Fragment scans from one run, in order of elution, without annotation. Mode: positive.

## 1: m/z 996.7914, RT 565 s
255.2313 | 3
283.2631 | 100
284.2663 | 16
285.2685 | 2
311.2926 | 3
327.2897 | 2
996.7900 | 11

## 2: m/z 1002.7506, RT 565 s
119.0543 | 1
133.0864 | 3
147.0485 | 1
163.0777 | 2
166.0945 | 1
167.0579 | 1
177.1119 | 2
191.0744 | 1
207.1048 | 1
225.0479 | 1
251.1299 | 1
255.2297 | 1
283.2626 | 24
283.3159 | 1
284.2652 | 18
285.2689 | 7
311.2921 | 3
312.2931 | 1
313.3037 | 1
327.2909 | 1
343.1375 | 1
355.0661 | 1
596.3957 | 1
633.7070 | 1
790.5405 | 1
791.0511 | 1
924.3478 | 1
964.6409 | 1
996.3658 | 1
998.7962 | 3
999.2250 | 1
999.7255 | 1
999.8121 | 1
1000.7068 | 1
1002.7493 | 100

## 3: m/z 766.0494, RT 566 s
133.0864 | 3
283.2631 | 100
284.2664 | 21
285.2695 | 3
309.2814 | 2
311.2943 | 91
312.2980 | 22
313.2975 | 3
377.2166 | 4
485.2887 | 3
763.5806 | 6
763.8431 | 3
764.5255 | 4
766.0527 | 3

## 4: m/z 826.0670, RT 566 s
100.1147 | 6
117.0944 | 5
133.0846 | 7
183.1046 | 5
191.1092 | 4
223.1556 | 4
227.2008 | 15
243.1302 | 4
247.1633 | 4
255.2322 | 76
256.2366 | 12
263.1880 | 4
283.2631 | 100
284.2680 | 18
309.2782 | 12
310.2810 | 4
311.2949 | 46
312.2991 | 12
334.2006 | 4
355.0785 | 6
377.2268 | 6
395.3881 | 5
421.2355 | 11
649.6296 | 4
761.5645 | 7
771.4362 | 5
790.5406 | 41
791.0436 | 40
791.5439 | 21
792.0523 | 8
822.5553 | 5
822.8845 | 5
823.0478 | 6
823.5275 | 7
823.5797 | 8
826.0650 | 10

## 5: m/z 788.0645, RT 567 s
133.0864 | 2
283.2635 | 100
284.2667 | 17
311.2948 | 97
312.2979 | 19
313.3012 | 2
377.2148 | 3
421.2401 | 2
788.0636 | 4

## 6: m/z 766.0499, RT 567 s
133.0860 | 3
283.2628 | 93
284.2663 | 23
311.2942 | 100
312.2971 | 25
313.3019 | 3
333.1891 | 2
377.2170 | 3
421.2370 | 4
766.0495 | 2

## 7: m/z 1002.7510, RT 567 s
77.0041 | 2
89.0603 | 2
90.0648 | 2
117.0876 | 2
119.0531 | 5
133.0871 | 4
147.0472 | 2
163.0774 | 3
165.0717 | 2
175.0973 | 2
177.1118 | 2
207.1047 | 2
222.0860 | 2
233.1172 | 2
239.0955 | 2
251.1313 | 2
255.2306 | 2
256.2350 | 3
283.2624 | 28
284.2645 | 15
285.2688 | 5
286.2707 | 2
299.0658 | 2
311.2911 | 3
312.2951 | 2
417.3322 | 2
492.0873 | 2
790.5367 | 2
791.5583 | 2
997.7796 | 2
998.7915 | 4
999.6866 | 3
999.7922 | 2
999.8779 | 2
1000.7354 | 2
1002.7488 | 100

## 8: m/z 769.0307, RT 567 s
133.0867 | 2
262.2524 | 4
283.2633 | 98
284.2662 | 22
285.2691 | 3
311.2942 | 91
312.2982 | 27
313.2995 | 4
333.1883 | 2
377.2139 | 6
421.2417 | 4
766.0491 | 4
766.5540 | 4
767.0543 | 3
769.0303 | 100

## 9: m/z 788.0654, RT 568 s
133.0864 | 2
283.2640 | 100
284.2673 | 15
311.2952 | 94
312.2979 | 16
377.2150 | 3
785.5485 | 2
786.0549 | 2
788.0646 | 3

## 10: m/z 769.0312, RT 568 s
283.2637 | 75
284.2666 | 17
285.2697 | 2
311.2948 | 71
312.2977 | 18
313.3011 | 3
333.1892 | 3
377.2149 | 4
421.2400 | 3
766.0515 | 4
766.5490 | 2
767.0508 | 3
769.0313 | 100

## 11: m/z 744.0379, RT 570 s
133.0851 | 3
283.2630 | 89
284.2226 | 2
284.2668 | 23
285.2693 | 3
311.2944 | 100
312.2987 | 21
313.2982 | 5
333.1852 | 3
377.2149 | 4
421.2374 | 3
740.9964 | 2
741.5127 | 3
744.0378 | 3

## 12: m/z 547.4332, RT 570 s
217.1209 | 2
263.1621 | 100
264.1644 | 18
265.1665 | 6
547.4341 | 18

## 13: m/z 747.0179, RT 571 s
283.2630 | 90
284.2659 | 28
285.2710 | 3
311.2941 | 97
312.2974 | 26
313.2998 | 3
333.1887 | 6
355.3183 | 2
377.2132 | 8
421.2422 | 4
513.3401 | 3
744.0334 | 5
744.5027 | 2
744.5446 | 3
747.0161 | 100

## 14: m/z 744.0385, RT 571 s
133.0866 | 3
283.2633 | 100
284.2663 | 21
285.2682 | 2
311.2948 | 99
312.2984 | 24
313.3020 | 3
377.2139 | 3
421.2412 | 2
740.4965 | 2
740.9982 | 3
744.0350 | 2

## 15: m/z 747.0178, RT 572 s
283.2632 | 72
284.2665 | 17
285.2683 | 2
311.2942 | 71
312.2976 | 19
313.3008 | 2
333.1902 | 2
377.2139 | 5
421.2407 | 3
744.0382 | 3
747.0169 | 100

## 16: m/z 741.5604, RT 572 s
133.0861 | 3
283.2636 | 94
284.2665 | 16
311.2947 | 100
312.2980 | 17
313.3009 | 2
377.2149 | 2

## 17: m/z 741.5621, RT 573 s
133.0869 | 2
283.2643 | 100
284.2670 | 14
311.2956 | 95
312.2985 | 15
377.2146 | 2

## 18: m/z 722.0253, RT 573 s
133.0879 | 3
283.2639 | 100
284.2672 | 26
285.2692 | 2
311.2946 | 91
312.2986 | 22
313.3007 | 2
333.1907 | 3
377.2163 | 4
421.2416 | 3
718.4855 | 9
718.9879 | 18
719.4866 | 8
719.9897 | 3

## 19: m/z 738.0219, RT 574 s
133.0867 | 3
177.1117 | 2
227.2007 | 3
255.2320 | 6
283.2637 | 90
284.2671 | 15
311.2951 | 100
312.2984 | 17

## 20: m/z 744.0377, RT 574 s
283.2632 | 100
284.2662 | 16
311.2945 | 95
312.2975 | 18
377.2135 | 3
744.0349 | 2

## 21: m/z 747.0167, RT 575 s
283.2631 | 55
284.2663 | 10
285.2691 | 2
311.2945 | 54
312.2976 | 11
313.2992 | 2
333.1885 | 1
377.2139 | 2
421.2399 | 2
744.0349 | 2
744.5394 | 2
745.0389 | 2
747.0168 | 100

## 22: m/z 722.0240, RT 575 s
283.2629 | 100
284.2655 | 20
285.2700 | 2
311.2941 | 95
312.2971 | 23
313.3014 | 4
377.2147 | 4
718.4810 | 3
718.9839 | 7
719.4884 | 3

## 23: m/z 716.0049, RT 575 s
95.0851 | 2
133.0863 | 4
177.1108 | 2
227.2001 | 14
228.2018 | 4
255.2313 | 35
256.2354 | 10
283.2625 | 100
284.2662 | 18
285.2707 | 2
311.2945 | 87
312.2980 | 14
313.2974 | 3
377.2130 | 2
421.2402 | 2

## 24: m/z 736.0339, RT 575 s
133.0865 | 3
177.1079 | 2
227.2028 | 4
283.2624 | 36
284.2650 | 9
311.2937 | 100
312.2974 | 21
313.3017 | 5
377.2136 | 3

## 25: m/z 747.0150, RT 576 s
283.2622 | 64
284.2656 | 13
285.2680 | 3
311.2936 | 66
312.2968 | 16
313.2995 | 2
333.1873 | 1
377.2133 | 3
421.2387 | 3
744.0343 | 2
744.5345 | 2
745.0358 | 2
747.0152 | 100

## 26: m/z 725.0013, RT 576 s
283.2620 | 65
284.2651 | 15
285.2677 | 2
311.2936 | 68
312.2962 | 15
313.2986 | 2
333.1865 | 2
377.2128 | 4
421.2394 | 3
722.0179 | 2
725.0020 | 100

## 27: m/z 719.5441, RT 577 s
283.2624 | 100
284.2652 | 14
311.2937 | 95
312.2968 | 18
377.2133 | 2

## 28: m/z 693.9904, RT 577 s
89.0600 | 5
95.0846 | 4
109.1015 | 3
133.0846 | 4
187.1502 | 2
227.1993 | 38
228.2042 | 7
233.1894 | 2
253.2165 | 2
255.2309 | 73
256.2349 | 22
283.2626 | 100
283.3252 | 3
284.2634 | 17
285.2636 | 2
309.2723 | 3
311.2923 | 75
312.2954 | 14
313.3001 | 2
333.1869 | 3
377.2125 | 3
379.2118 | 2
421.2312 | 3
441.2802 | 4
471.2887 | 3
485.3127 | 4
499.3158 | 3
595.3425 | 3
689.4395 | 2
691.4962 | 2
692.4583 | 3

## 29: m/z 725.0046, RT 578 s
283.2634 | 54
284.2664 | 11
285.2694 | 2
311.2949 | 59
312.2977 | 13
313.3008 | 2
333.1879 | 2
377.2146 | 2
421.2411 | 2
722.0216 | 1
725.0044 | 100

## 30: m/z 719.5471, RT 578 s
283.2637 | 95
284.2667 | 15
311.2950 | 100
312.2978 | 16
377.2139 | 2

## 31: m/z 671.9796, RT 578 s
87.0468 | 4
95.0871 | 4
109.1001 | 3
133.0858 | 4
177.1159 | 4
211.2058 | 3
227.1996 | 35
228.2028 | 7
255.2315 | 100
256.2351 | 19
258.2363 | 3
271.2219 | 4
281.2470 | 3
283.2626 | 84
284.2653 | 18
311.2937 | 40
312.2965 | 5
333.1887 | 6
361.2372 | 3
375.2539 | 3
377.2133 | 8
387.2126 | 3
389.2210 | 3
413.2650 | 4
527.3540 | 3
551.3077 | 3
667.8001 | 3
668.7849 | 4
669.9351 | 7

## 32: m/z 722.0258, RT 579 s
283.2635 | 98
284.2668 | 16
311.2951 | 100
312.2986 | 20
377.2143 | 2

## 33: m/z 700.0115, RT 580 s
283.2635 | 100
284.2664 | 19
285.2696 | 2
311.2949 | 89
312.2977 | 17
313.2998 | 2
377.2147 | 3

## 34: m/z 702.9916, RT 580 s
283.2634 | 58
284.2664 | 16
285.2691 | 2
311.2946 | 59
312.2974 | 14
313.2994 | 3
333.1888 | 2
377.2157 | 3
421.2401 | 2
702.9910 | 100

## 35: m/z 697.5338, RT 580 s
133.0865 | 2
283.2635 | 100
284.2666 | 17
311.2947 | 100
312.2975 | 19
377.2145 | 3

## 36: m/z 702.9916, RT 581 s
283.2635 | 56
284.2664 | 12
285.2697 | 2
311.2947 | 52
312.2981 | 14
313.3010 | 2
333.1881 | 2
377.2148 | 3
421.2407 | 2
702.9916 | 100

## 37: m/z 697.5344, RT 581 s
133.0865 | 2
283.2635 | 100
284.2666 | 14
311.2949 | 89
312.2980 | 16
377.2140 | 2

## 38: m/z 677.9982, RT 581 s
95.0862 | 4
109.0994 | 5
117.0923 | 3
133.0829 | 3
253.0924 | 2
269.2469 | 3
283.2628 | 100
284.2672 | 23
285.2705 | 3
311.2942 | 97
311.3693 | 2
312.2966 | 16
313.2976 | 5
333.1884 | 2
377.2143 | 4
421.2388 | 3
447.2885 | 2
471.2889 | 2
675.5181 | 4
676.4954 | 2

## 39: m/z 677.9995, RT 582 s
95.0857 | 3
283.2633 | 100
284.2669 | 18
285.2698 | 4
311.2949 | 80
312.2978 | 22
377.2153 | 3
421.2398 | 3

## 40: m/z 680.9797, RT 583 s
95.0872 | 4
97.1030 | 2
255.2365 | 2
283.2635 | 86
284.2664 | 23
285.2682 | 4
311.2952 | 76
312.2975 | 20
313.3024 | 3
377.2127 | 4
421.2389 | 2
677.4146 | 3
679.4622 | 2
680.9794 | 100

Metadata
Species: Homo sapiens
Acquired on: maXis
Sample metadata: extract: methanol 100%; side: Right; time: lab visit; material: face skin swab; method: reverse phase C18, ESI positive, maXis Impact HD; clinical group: transplant recipients, chronic illness; treatment: immunosuppressant therapy after organ transplant
Data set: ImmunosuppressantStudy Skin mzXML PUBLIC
